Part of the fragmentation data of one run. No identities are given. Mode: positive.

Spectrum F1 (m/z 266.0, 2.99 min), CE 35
[249.1, 1000]

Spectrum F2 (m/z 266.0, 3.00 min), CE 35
[249.1, 1000]

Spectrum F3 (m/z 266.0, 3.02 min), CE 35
[249.1, 1000]

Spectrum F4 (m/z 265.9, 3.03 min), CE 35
[249.0, 1000]

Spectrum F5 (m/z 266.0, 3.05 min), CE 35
[249.1, 1000]

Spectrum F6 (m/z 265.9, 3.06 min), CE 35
[249.1, 1000]|[248.5, 57]

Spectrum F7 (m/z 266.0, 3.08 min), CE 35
[249.1, 1000]

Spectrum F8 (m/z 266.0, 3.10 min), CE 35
[249.0, 1000]

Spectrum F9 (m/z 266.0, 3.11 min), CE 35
[249.1, 1000]

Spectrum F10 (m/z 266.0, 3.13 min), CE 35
[249.0, 1000]

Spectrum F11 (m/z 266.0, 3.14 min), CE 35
[249.1, 1000]

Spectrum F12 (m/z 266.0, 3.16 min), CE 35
[249.0, 1000]

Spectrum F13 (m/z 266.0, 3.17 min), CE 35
[249.0, 1000]

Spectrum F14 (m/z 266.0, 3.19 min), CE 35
[249.0, 1000]

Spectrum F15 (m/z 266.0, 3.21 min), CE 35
[249.2, 1000]

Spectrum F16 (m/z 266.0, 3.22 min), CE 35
[249.0, 1000]

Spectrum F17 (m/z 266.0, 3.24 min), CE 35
[249.1, 1000]

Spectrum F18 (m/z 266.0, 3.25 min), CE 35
[249.1, 1000]

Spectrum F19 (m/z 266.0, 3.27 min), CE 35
[249.0, 1000]

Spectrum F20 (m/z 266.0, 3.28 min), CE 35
[249.1, 1000]

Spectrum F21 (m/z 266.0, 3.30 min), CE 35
[249.0, 1000]

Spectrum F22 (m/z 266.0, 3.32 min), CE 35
[249.1, 1000]

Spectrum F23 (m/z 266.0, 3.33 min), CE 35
[249.0, 1000]

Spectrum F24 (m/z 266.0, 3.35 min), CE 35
[249.1, 1000]

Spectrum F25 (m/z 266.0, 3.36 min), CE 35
[249.0, 1000]

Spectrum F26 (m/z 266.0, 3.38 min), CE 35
[249.1, 1000]

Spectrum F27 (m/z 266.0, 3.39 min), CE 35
[249.0, 1000]

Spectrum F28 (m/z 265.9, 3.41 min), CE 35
[249.1, 1000]

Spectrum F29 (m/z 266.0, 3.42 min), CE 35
[249.0, 1000]

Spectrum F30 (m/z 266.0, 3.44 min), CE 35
[249.0, 1000]

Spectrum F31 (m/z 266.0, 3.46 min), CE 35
[249.0, 1000]

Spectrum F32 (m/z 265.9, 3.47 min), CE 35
[249.1, 1000]

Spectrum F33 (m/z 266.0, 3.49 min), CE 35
[249.0, 1000]

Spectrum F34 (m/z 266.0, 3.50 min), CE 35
[249.0, 1000]

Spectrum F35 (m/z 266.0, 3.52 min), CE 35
[249.1, 1000]

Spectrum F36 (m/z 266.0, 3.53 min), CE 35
[249.1, 1000]

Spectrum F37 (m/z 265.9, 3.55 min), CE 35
[249.1, 1000]

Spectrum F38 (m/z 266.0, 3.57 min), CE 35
[249.0, 1000]

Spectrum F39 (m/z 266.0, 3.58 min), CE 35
[249.0, 1000]

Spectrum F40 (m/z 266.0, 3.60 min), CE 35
[249.0, 1000]

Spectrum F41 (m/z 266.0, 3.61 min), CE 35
[249.1, 1000]

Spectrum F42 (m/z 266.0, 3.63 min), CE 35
[249.1, 1000]

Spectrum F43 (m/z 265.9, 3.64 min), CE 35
[249.1, 1000]

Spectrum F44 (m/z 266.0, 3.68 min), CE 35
[249.1, 1000]

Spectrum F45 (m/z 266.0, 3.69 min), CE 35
[249.0, 1000]

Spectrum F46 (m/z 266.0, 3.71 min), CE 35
[249.0, 1000]

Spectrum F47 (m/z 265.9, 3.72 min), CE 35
[249.1, 1000]

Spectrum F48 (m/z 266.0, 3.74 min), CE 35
[249.1, 1000]

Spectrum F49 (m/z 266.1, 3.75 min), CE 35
[249.1, 1000]

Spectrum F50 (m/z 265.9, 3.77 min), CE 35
[249.1, 1000]

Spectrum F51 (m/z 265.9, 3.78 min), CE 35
[249.1, 1000]

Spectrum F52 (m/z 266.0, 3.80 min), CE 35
[249.1, 1000]

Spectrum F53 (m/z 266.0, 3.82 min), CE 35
[249.1, 1000]

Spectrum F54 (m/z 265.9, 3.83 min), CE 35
[249.2, 1000]

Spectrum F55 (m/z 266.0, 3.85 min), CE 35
[249.0, 1000]

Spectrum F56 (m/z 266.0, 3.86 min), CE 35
[249.1, 1000]

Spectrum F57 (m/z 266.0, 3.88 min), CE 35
[249.1, 1000]

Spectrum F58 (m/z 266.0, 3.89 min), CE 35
[249.0, 1000]

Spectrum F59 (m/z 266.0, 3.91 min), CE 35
[249.1, 1000]

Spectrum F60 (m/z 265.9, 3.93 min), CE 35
[249.1, 1000]

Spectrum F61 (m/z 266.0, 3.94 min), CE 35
[249.1, 1000]

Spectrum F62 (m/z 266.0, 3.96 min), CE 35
[249.0, 1000]

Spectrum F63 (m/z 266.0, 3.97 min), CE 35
[249.1, 1000]

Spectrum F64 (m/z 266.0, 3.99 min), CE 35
[249.1, 1000]

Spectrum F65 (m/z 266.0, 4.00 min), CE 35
[249.1, 1000]

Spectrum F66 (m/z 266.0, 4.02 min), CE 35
[249.0, 1000]

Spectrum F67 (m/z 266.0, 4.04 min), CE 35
[249.1, 1000]

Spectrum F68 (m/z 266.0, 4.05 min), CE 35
[249.1, 1000]

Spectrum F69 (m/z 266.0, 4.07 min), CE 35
[249.0, 1000]

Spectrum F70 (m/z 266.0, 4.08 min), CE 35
[249.1, 1000]

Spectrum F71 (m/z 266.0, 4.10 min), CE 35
[249.0, 1000]|[234.3, 22]

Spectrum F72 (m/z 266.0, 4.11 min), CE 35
[249.0, 1000]|[234.2, 31]

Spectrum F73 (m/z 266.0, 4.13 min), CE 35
[249.1, 1000]|[234.1, 37]

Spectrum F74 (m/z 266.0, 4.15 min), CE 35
[249.1, 1000]|[234.1, 30]

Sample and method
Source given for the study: Lotus japonicus
Acquired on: LTQ-FT (Thermo Fisher Scientific)
Sample: tissue: stem; ecotype: MG-20; organism: Lotus japonicus
Project: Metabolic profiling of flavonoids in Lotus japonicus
